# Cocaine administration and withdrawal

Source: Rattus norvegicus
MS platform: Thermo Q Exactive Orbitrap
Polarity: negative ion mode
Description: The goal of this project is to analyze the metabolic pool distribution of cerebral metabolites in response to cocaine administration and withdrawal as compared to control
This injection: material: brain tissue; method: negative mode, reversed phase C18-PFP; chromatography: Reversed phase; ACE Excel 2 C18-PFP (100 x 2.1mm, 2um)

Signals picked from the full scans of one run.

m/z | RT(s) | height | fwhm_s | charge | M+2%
349.2 | 119 | 6.3e3 | 5 | - | -
533.1 | 119 | 1.7e4 | 4 | - | -
653.1 | 119 | 9.8e3 | 2 | - | -
431.2 | 119 | 9.5e3 | 2 | 1 | -
842.2 | 119 | 7.9e3 | 5 | 1 | -
222.1 | 119 | 6.9e3 | 3 | - | -
745.0 | 119 | 6.4e3 | 3 | - | -
823.1 | 119 | 2.3e4 | 2 | 1 | 10
541.2 | 119 | 1.7e4 | 2 | 1 | -
716.6 | 119 | 1.5e4 | 1 | - | -
361.1 | 119 | 1.4e4 | 2 | - | -
534.1 | 119 | 1.3e4 | 3 | 1 | -
350.0 | 119 | 1.0e4 | 2 | - | -
555.3 | 119 | 9.6e3 | 4 | - | -
438.2 | 119 | 8.5e3 | 3 | 1 | -
430.2 | 119 | 7.5e3 | 3 | - | -
575.1 | 119 | 7.1e3 | 5 | - | -
544.9 | 119 | 6.5e3 | 2 | - | -
557.3 | 119 | 6.1e3 | 6 | - | -
576.3 | 119 | 5.9e3 | 3 | - | -
540.2 | 119 | 5.8e3 | 3 | - | -
283.2 | 120 | 1.4e4 | 2 | - | -
306.1 | 120 | 8.1e3 | 2 | 1 | -
278.1 | 120 | 7.4e3 | 2 | - | -
488.3 | 120 | 7.0e3 | 2 | - | -
300.2 | 120 | 6.4e3 | 2 | - | -
301.1 | 120 | 5.9e3 | 2 | - | -
775.3 | 120 | 7.7e3 | 4 | - | -
481.2 | 120 | 6.5e3 | 3 | - | -
477.2 | 121 | 1.7e4 | 2 | 1 | -
129.1 | 121 | 7.2e3 | 3 | - | -
194.1 | 121 | 2.4e4 | 2 | 1 | -
694.3 | 121 | 1.5e4 | 3 | - | -
591.5 | 121 | 1.2e4 | 2 | - | -
592.1 | 122 | 2.8e4 | 3 | 1 | -
590.3 | 122 | 1.8e4 | 3 | - | -
251.1 | 122 | 1.3e4 | 2 | - | -
319.1 | 122 | 5.9e3 | 2 | - | -
416.1 | 123 | 3.1e4 | 2 | 1 | -
313.1 | 123 | 2.9e4 | 2 | 1 | -
178.1 | 123 | 1.1e4 | 2 | - | -
215.1 | 123 | 9.8e3 | 3 | - | -
311.2 | 123 | 2.0e4 | 2 | 1 | -
175.0 | 123 | 9.6e3 | 2 | - | -
810.1 | 123 | 9.5e3 | 2 | 1 | -
174.1 | 123 | 8.8e3 | 2 | - | -
375.2 | 123 | 6.4e3 | 1 | 1 | -
173.1 | 124 | 2.1e4 | 3 | - | -
411.1 | 124 | 2.0e4 | 2 | 1 | 10
930.1 | 124 | 1.6e4 | 3 | 1 | 19
406.3 | 124 | 1.1e4 | 2 | 1 | -
728.4 | 124 | 1.0e4 | 3 | - | -
849.8 | 124 | 7.6e3 | 3 | 1 | -
179.1 | 124 | 9.3e3 | 2 | - | -
135.0 | 124 | 8.3e3 | 3 | - | -
430.2 | 124 | 7.6e3 | 3 | 1 | -
622.2 | 124 | 7.5e3 | 4 | - | -
116.0 | 124 | 6.8e3 | 2 | - | -
540.2 | 125 | 1.9e4 | 3 | 1 | 19
776.4 | 125 | 1.9e4 | 2 | - | -
257.2 | 125 | 1.6e4 | 2 | - | -
616.2 | 125 | 8.1e3 | 3 | - | -
182.1 | 125 | 1.9e4 | 2 | - | -
138.0 | 125 | 6.6e3 | 3 | - | -
549.1 | 126 | 2.0e4 | 2 | 1 | -
502.1 | 126 | 1.8e4 | 2 | 1 | 13
766.1 | 126 | 1.8e4 | 3 | 1 | -
455.3 | 126 | 1.6e4 | 2 | - | -
315.1 | 126 | 1.0e4 | 2 | - | -
395.2 | 126 | 3.5e4 | 1 | 1 | -
328.1 | 126 | 8.4e3 | 3 | - | -
267.2 | 126 | 7.9e3 | 4 | - | -
420.2 | 126 | 6.4e3 | 2 | 1 | -
295.1 | 126 | 6.2e3 | 3 | - | -
434.2 | 126 | 6.1e3 | 2 | - | -
221.1 | 127 | 9.5e3 | 2 | - | -
363.1 | 127 | 3.3e4 | 2 | 1 | -
348.1 | 127 | 8.6e3 | 3 | - | -
652.3 | 127 | 8.3e3 | 2 | - | -
689.7 | 127 | 7.3e3 | 2 | - | -
675.2 | 127 | 2.5e4 | 2 | 1 | -
864.1 | 127 | 1.6e4 | 2 | - | -
236.1 | 127 | 1.5e4 | 2 | - | -
537.1 | 127 | 1.4e4 | 2 | - | -
677.3 | 127 | 1.2e4 | 2 | 1 | -
866.1 | 127 | 1.0e4 | 2 | - | -
376.9 | 127 | 1.0e4 | 3 | - | -
538.2 | 127 | 9.2e3 | 2 | 1 | -
514.3 | 127 | 9.0e3 | 3 | - | -
164.1 | 127 | 7.5e3 | 3 | - | -
424.1 | 127 | 6.9e3 | 3 | - | -
886.1 | 127 | 6.6e3 | 2 | 1 | -
728.1 | 127 | 5.8e3 | 3 | - | -
260.2 | 128 | 2.3e4 | 2 | 1 | 10
212.1 | 128 | 8.8e3 | 2 | - | -
764.5 | 128 | 6.0e3 | 3 | 1 | -
213.1 | 128 | 5.8e3 | 5 | - | -
288.2 | 128 | 2.3e4 | 2 | 1 | 15
576.2 | 128 | 1.9e4 | 2 | 1 | -
545.0 | 128 | 1.7e4 | 2 | 1 | -
845.1 | 128 | 1.6e4 | 2 | 1 | -
758.9 | 128 | 1.3e4 | 2 | - | -
707.2 | 128 | 1.0e4 | 1 | 1 | -
735.2 | 129 | 2.1e4 | 2 | 1 | -
682.3 | 129 | 1.5e4 | 2 | - | -
378.2 | 129 | 1.1e4 | 2 | - | -
616.1 | 129 | 7.3e3 | 2 | - | -
758.3 | 129 | 6.8e3 | 3 | - | -
772.7 | 129 | 2.3e4 | 2 | 1 | 26
737.3 | 129 | 1.6e4 | 2 | - | -
795.0 | 129 | 1.6e4 | 3 | - | -
557.9 | 129 | 1.2e4 | 1 | - | -
241.1 | 129 | 1.1e4 | 2 | - | -
810.6 | 129 | 8.9e3 | 2 | 1 | -
953.6 | 129 | 5.7e3 | 5 | - | -
944.0 | 130 | 3.3e4 | 3 | 1 | -
392.2 | 130 | 1.8e4 | 2 | - | -
454.1 | 130 | 1.6e4 | 3 | - | -
798.0 | 130 | 1.4e4 | 2 | - | -
922.0 | 130 | 1.3e4 | 2 | - | -
121.1 | 130 | 9.9e3 | 19 | - | -
671.8 | 130 | 9.9e3 | 2 | - | -
598.1 | 130 | 8.1e3 | 3 | - | -
744.1 | 130 | 7.8e3 | 1 | 1 | -
954.9 | 130 | 6.8e3 | 3 | 1 | -
152.2 | 130 | 6.3e3 | 2 | - | -
731.1 | 130 | 3.8e4 | 3 | - | -
795.9 | 130 | 2.3e4 | 2 | 1 | -
864.2 | 130 | 1.6e4 | 3 | - | -
727.1 | 130 | 1.3e4 | 2 | - | -
587.2 | 130 | 1.1e4 | 4 | - | -
761.0 | 130 | 8.9e3 | 3 | - | -
524.3 | 130 | 8.2e3 | 2 | - | -
609.4 | 130 | 6.8e3 | 1 | - | -
692.3 | 130 | 6.4e3 | 5 | - | -
659.1 | 130 | 6.2e3 | 2 | - | -
315.2 | 130 | 6.1e3 | 4 | - | -
806.4 | 130 | 5.8e3 | 3 | - | -
604.0 | 131 | 2.7e4 | 2 | 1 | 18
253.1 | 131 | 2.2e4 | 2 | - | -
650.4 | 131 | 2.0e4 | 2 | - | -
646.4 | 131 | 1.7e4 | 2 | - | -
275.1 | 131 | 1.7e4 | 2 | - | -
588.1 | 131 | 1.6e4 | 3 | 1 | -
664.4 | 131 | 1.6e4 | 2 | 1 | -
626.8 | 131 | 1.3e4 | 2 | 1 | -
596.4 | 131 | 1.1e4 | 2 | - | -
276.2 | 131 | 9.4e3 | 1 | - | -
603.2 | 131 | 8.2e3 | 3 | - | -
726.8 | 131 | 7.9e3 | 3 | - | -
335.2 | 131 | 6.9e3 | 2 | - | -
522.3 | 131 | 6.2e3 | 2 | - | -
438.2 | 131 | 2.0e4 | 2 | - | -
643.3 | 131 | 1.8e4 | 1 | 1 | -
560.9 | 131 | 1.1e4 | 3 | - | -
316.2 | 131 | 1.1e4 | 2 | - | -
231.2 | 131 | 1.1e4 | 2 | - | -
474.1 | 131 | 1.1e4 | 2 | - | -
314.3 | 131 | 1.0e4 | 2 | - | -
668.5 | 131 | 1.0e4 | 3 | - | -
686.4 | 131 | 9.5e3 | 3 | 1 | -
620.9 | 131 | 9.5e3 | 4 | - | -
485.2 | 131 | 8.2e3 | 2 | - | -
503.2 | 131 | 7.2e3 | 3 | 1 | -
306.2 | 131 | 7.1e3 | 2 | - | -
877.8 | 131 | 6.9e3 | 3 | - | -
317.2 | 131 | 6.3e3 | 2 | - | -
476.4 | 131 | 5.9e3 | 3 | - | -
602.1 | 131 | 5.9e3 | 4 | - | -
235.2 | 131 | 5.9e3 | 2 | - | -
434.2 | 131 | 3.7e4 | 2 | 1 | 7
705.8 | 131 | 2.2e4 | 2 | 1 | -
849.3 | 131 | 2.2e4 | 1 | - | -
854.2 | 131 | 1.3e4 | 4 | 1 | -
637.2 | 131 | 1.1e4 | 2 | - | -
642.3 | 131 | 1.1e4 | 3 | - | -
783.1 | 131 | 1.0e4 | 1 | - | -
732.2 | 131 | 1.0e4 | 4 | 1 | -
500.3 | 131 | 9.4e3 | 2 | - | -
302.2 | 131 | 9.2e3 | 2 | - | -
433.3 | 131 | 9.1e3 | 2 | - | -
595.2 | 131 | 8.4e3 | 3 | - | -
374.2 | 131 | 7.1e3 | 3 | - | -
450.2 | 131 | 6.9e3 | 2 | - | -
700.1 | 131 | 6.7e3 | 2 | - | -
666.3 | 131 | 6.4e3 | 4 | - | -
660.2 | 131 | 6.4e3 | 4 | - | -
591.2 | 131 | 6.3e3 | 4 | - | -
696.6 | 131 | 6.3e3 | 2 | - | -
475.3 | 131 | 6.2e3 | 3 | - | -
708.1 | 131 | 5.6e3 | 2 | - | -
340.1 | 132 | 3.8e4 | 2 | 1 | -
638.4 | 132 | 3.3e4 | 2 | 1 | -
844.1 | 132 | 2.0e4 | 2 | 1 | -
706.1 | 132 | 1.4e4 | 3 | - | -
630.3 | 132 | 1.3e4 | 2 | - | -
615.6 | 132 | 1.0e4 | 3 | - | -
769.8 | 132 | 9.7e3 | 3 | - | -
473.2 | 132 | 9.6e3 | 4 | - | -
324.2 | 132 | 9.0e3 | 2 | - | -
861.5 | 132 | 8.4e3 | 3 | - | -
467.1 | 132 | 6.6e3 | 4 | - | -
116.1 | 132 | 6.4e3 | 3 | - | -
534.1 | 132 | 5.8e3 | 2 | - | -
178.1 | 132 | 3.5e4 | 3 | 1 | -
301.1 | 132 | 2.0e4 | 2 | - | -
349.3 | 132 | 1.7e4 | 3 | - | -
610.9 | 132 | 1.4e4 | 2 | 1 | 30
610.2 | 132 | 1.4e4 | 2 | - | -
350.2 | 132 | 1.1e4 | 2 | - | -
162.1 | 132 | 8.5e3 | 2 | - | -
998.4 | 132 | 8.0e3 | 6 | - | -
444.3 | 132 | 7.1e3 | 2 | - | -
973.9 | 132 | 6.2e3 | 6 | - | -
916.3 | 132 | 6.0e3 | 4 | 1 | -
867.3 | 132 | 5.8e3 | 3 | - | -
445.1 | 132 | 2.7e4 | 2 | - | -
859.2 | 132 | 2.5e4 | 4 | 1 | -
926.4 | 132 | 2.0e4 | 1 | - | -
562.2 | 132 | 2.0e4 | 2 | 1 | -
655.2 | 132 | 1.7e4 | 2 | 1 | 30
339.3 | 132 | 1.3e4 | 3 | - | -
281.2 | 132 | 1.3e4 | 3 | - | -
330.2 | 132 | 9.6e3 | 4 | - | -
725.1 | 132 | 9.0e3 | 3 | - | -
462.7 | 132 | 8.0e3 | 2 | - | -
865.2 | 132 | 7.5e3 | 5 | - | -
505.2 | 132 | 7.5e3 | 2 | - | -
680.6 | 132 | 7.1e3 | 5 | - | -
867.9 | 132 | 6.5e3 | 4 | - | -
661.2 | 132 | 6.2e3 | 7 | - | -
877.2 | 132 | 6.1e3 | 3 | - | -
172.1 | 132 | 6.1e3 | 2 | - | -
699.1 | 132 | 6.0e3 | 3 | - | -
483.0 | 132 | 6.0e3 | 2 | - | -
744.3 | 132 | 5.8e3 | 3 | - | -
658.2 | 132 | 5.6e3 | 6 | - | -
260.2 | 133 | 3.6e4 | 2 | 1 | -
258.1 | 133 | 3.4e4 | 2 | 1 | -
420.2 | 133 | 2.5e4 | 2 | 1 | -
458.2 | 133 | 2.4e4 | 2 | 1 | -
464.1 | 133 | 1.1e4 | 3 | - | -
653.2 | 133 | 1.0e4 | 3 | 1 | -
265.2 | 133 | 8.6e3 | 2 | 1 | -
457.3 | 133 | 8.1e3 | 3 | - | -
463.3 | 133 | 6.5e3 | 4 | - | -
426.4 | 133 | 5.8e3 | 2 | - | -
520.2 | 133 | 6.2e3 | 7 | - | -
297.1 | 134 | 3.0e4 | 2 | 1 | 13
830.1 | 134 | 3.0e4 | 2 | - | -
288.1 | 134 | 3.0e4 | 2 | 1 | -
617.0 | 134 | 8.1e3 | 3 | - | -
654.0 | 134 | 2.2e4 | 1 | - | -
712.9 | 135 | 3.8e4 | 2 | 1 | 16
772.9 | 135 | 1.1e4 | 3 | 1 | -
735.2 | 135 | 7.9e3 | 2 | - | -
461.2 | 135 | 7.8e3 | 2 | 1 | -
719.3 | 135 | 7.3e3 | 4 | - | -
363.2 | 135 | 6.8e3 | 3 | - | -
795.0 | 135 | 6.2e3 | 3 | - | -
378.2 | 135 | 9.5e3 | 2 | 1 | -
651.2 | 135 | 7.8e3 | 7 | - | -
227.2 | 135 | 6.0e3 | 4 | - | -
311.1 | 135 | 5.9e3 | 3 | - | -
782.5 | 136 | 2.0e4 | 2 | - | -
414.2 | 136 | 1.0e4 | 2 | - | -
358.1 | 136 | 2.1e4 | 3 | - | -
367.1 | 136 | 1.5e4 | 2 | 1 | 22
122.0 | 136 | 1.3e4 | 2 | - | -
373.1 | 136 | 9.4e3 | 2 | - | -
716.9 | 136 | 8.2e3 | 3 | 1 | -
380.2 | 136 | 6.1e3 | 2 | 1 | -
701.8 | 137 | 2.9e4 | 3 | - | -
607.9 | 137 | 2.8e4 | 2 | 1 | -
455.2 | 137 | 1.7e4 | 2 | 1 | -
271.1 | 137 | 1.1e4 | 2 | - | -
641.1 | 137 | 1.0e4 | 2 | - | -
283.2 | 137 | 7.7e3 | 6 | - | -
809.2 | 137 | 6.9e3 | 2 | 1 | -
701.5 | 137 | 3.9e4 | 3 | - | -
521.2 | 137 | 1.4e4 | 3 | 1 | 23
282.3 | 137 | 1.4e4 | 2 | - | -
498.4 | 137 | 8.6e3 | 3 | - | -
411.3 | 137 | 5.9e3 | 2 | - | -
771.2 | 137 | 5.8e3 | 4 | - | -
784.2 | 138 | 2.9e4 | 2 | 1 | 12
192.1 | 138 | 1.6e4 | 3 | - | -
396.2 | 138 | 6.7e3 | 7 | - | -
450.3 | 138 | 2.0e4 | 4 | 1 | 15
862.6 | 138 | 8.7e3 | 4 | - | -
807.1 | 138 | 6.4e3 | 3 | 1 | -
444.0 | 138 | 6.2e3 | 3 | - | -
388.9 | 139 | 3.5e4 | 2 | 1 | -
815.6 | 139 | 3.1e4 | 2 | 1 | -
826.6 | 139 | 1.5e4 | 2 | - | -
397.2 | 139 | 1.3e4 | 2 | - | -
269.2 | 139 | 8.2e3 | 2 | - | -
425.2 | 139 | 7.9e3 | 2 | - | -
817.1 | 139 | 7.3e3 | 3 | - | -
188.1 | 139 | 7.0e3 | 2 | - | -
818.2 | 139 | 6.5e3 | 3 | - | -
417.3 | 140 | 9.8e3 | 2 | - | -
506.2 | 140 | 7.8e3 | 2 | - | -
511.0 | 140 | 6.2e3 | 3 | - | -
550.3 | 140 | 1.4e4 | 2 | 1 | -
299.1 | 140 | 1.1e4 | 2 | - | -
287.1 | 140 | 9.3e3 | 2 | - | -
253.2 | 140 | 8.1e3 | 5 | - | -
376.2 | 140 | 7.9e3 | 3 | - | -
398.2 | 140 | 7.9e3 | 4 | - | -
617.0 | 140 | 7.9e3 | 2 | - | -
716.9 | 140 | 6.3e3 | 2 | - | -
244.1 | 140 | 6.2e3 | 3 | - | -
258.1 | 141 | 2.9e4 | 2 | 1 | -
233.0 | 141 | 1.9e4 | 2 | - | -
714.9 | 141 | 7.8e3 | 2 | - | -
265.1 | 141 | 5.8e3 | 2 | - | -
477.2 | 142 | 2.1e4 | 2 | 1 | -
221.1 | 142 | 6.7e3 | 2 | - | -
715.9 | 142 | 6.2e3 | 3 | - | -
919.6 | 142 | 6.1e3 | 2 | - | -
801.7 | 142 | 1.1e4 | 7 | 1 | -
972.0 | 142 | 6.2e3 | 4 | - | -
666.2 | 142 | 6.0e3 | 4 | 1 | -
394.2 | 143 | 6.0e3 | 2 | - | -
892.5 | 143 | 5.8e3 | 3 | 1 | -
248.0 | 143 | 3.0e4 | 2 | 1 | 12
204.1 | 143 | 1.4e4 | 2 | - | -
326.1 | 143 | 1.4e4 | 3 | - | -
272.1 | 143 | 1.1e4 | 2 | - | -
330.2 | 143 | 9.1e3 | 2 | 1 | -
777.2 | 143 | 7.1e3 | 3 | - | -
776.6 | 143 | 5.7e3 | 4 | - | -
765.7 | 144 | 3.2e4 | 3 | 1 | -
325.1 | 144 | 9.1e3 | 2 | - | -
310.1 | 144 | 7.0e3 | 2 | - | -
466.1 | 144 | 1.7e4 | 2 | 1 | -
572.2 | 144 | 1.5e4 | 3 | 1 | -
383.3 | 144 | 1.3e4 | 2 | - | -
729.1 | 144 | 9.1e3 | 7 | 1 | -
178.1 | 144 | 9.0e3 | 2 | - | -
648.2 | 144 | 8.0e3 | 3 | - | -
222.0 | 144 | 7.1e3 | 2 | - | -
458.1 | 145 | 1.4e4 | 2 | 1 | -
354.2 | 145 | 1.1e4 | 2 | - | -
728.9 | 145 | 1.0e4 | 4 | - | -
862.2 | 145 | 1.1e4 | 4 | 1 | -
874.1 | 145 | 7.4e3 | 4 | 1 | -
463.3 | 146 | 1.1e4 | 2 | 1 | -
413.2 | 146 | 8.2e3 | 4 | - | -
861.8 | 146 | 6.9e3 | 5 | - | -
260.1 | 146 | 3.4e4 | 2 | - | -
370.2 | 146 | 2.0e4 | 2 | 1 | -
322.1 | 147 | 1.2e4 | 2 | 1 | -
314.2 | 147 | 6.9e3 | 2 | - | -
327.1 | 147 | 5.7e3 | 3 | - | -
580.1 | 147 | 1.3e4 | 2 | 1 | -
288.2 | 147 | 1.2e4 | 2 | - | -
831.4 | 147 | 6.0e3 | 3 | 1 | -
207.1 | 147 | 5.8e3 | 2 | - | -
224.1 | 148 | 3.5e4 | 2 | - | -
879.7 | 148 | 3.3e4 | 2 | 1 | -
192.0 | 148 | 2.3e4 | 2 | 1 | -
165.0 | 148 | 1.2e4 | 2 | - | -
253.1 | 148 | 9.6e3 | 2 | - | -
485.2 | 148 | 7.8e3 | 3 | - | -
261.2 | 148 | 7.5e3 | 4 | - | -
890.4 | 148 | 6.7e3 | 2 | - | -
920.0 | 148 | 6.1e3 | 3 | - | -
833.7 | 148 | 6.0e3 | 3 | 1 | -
275.1 | 148 | 2.4e4 | 3 | 1 | 12
468.2 | 148 | 7.1e3 | 2 | - | -
915.6 | 148 | 8.9e3 | 2 | 1 | -
457.1 | 148 | 7.6e3 | 2 | - | -
578.2 | 148 | 6.0e3 | 2 | 1 | -
957.1 | 148 | 5.7e3 | 5 | - | -
273.1 | 149 | 2.3e4 | 2 | 1 | -
446.2 | 149 | 1.3e4 | 2 | - | -
227.1 | 149 | 1.0e4 | 2 | - | -
914.8 | 149 | 6.6e3 | 4 | - | -
417.3 | 149 | 8.0e3 | 3 | - | -
127.0 | 149 | 6.1e3 | 2 | - | -
410.1 | 150 | 8.2e3 | 2 | - | -
885.2 | 150 | 1.5e4 | 3 | - | -
884.3 | 150 | 1.5e4 | 3 | - | -
895.5 | 150 | 7.4e3 | 5 | 1 | -
279.1 | 150 | 7.0e3 | 4 | - | -
380.1 | 151 | 1.7e4 | 2 | 1 | 14
912.4 | 151 | 8.3e3 | 4 | - | -
351.0 | 151 | 3.2e4 | 2 | 1 | 12
450.2 | 151 | 1.6e4 | 2 | 1 | -
833.6 | 152 | 2.2e4 | 1 | 1 | 17
245.1 | 152 | 9.0e3 | 2 | - | -
975.3 | 152 | 2.0e4 | 2 | 1 | 29
976.0 | 152 | 9.6e3 | 3 | 1 | -
954.7 | 152 | 8.3e3 | 3 | 1 | -
126.1 | 153 | 1.6e4 | 2 | - | -
661.4 | 153 | 7.5e3 | 2 | - | -
221.1 | 153 | 2.4e4 | 2 | 1 | -
549.3 | 153 | 6.0e3 | 3 | - | -
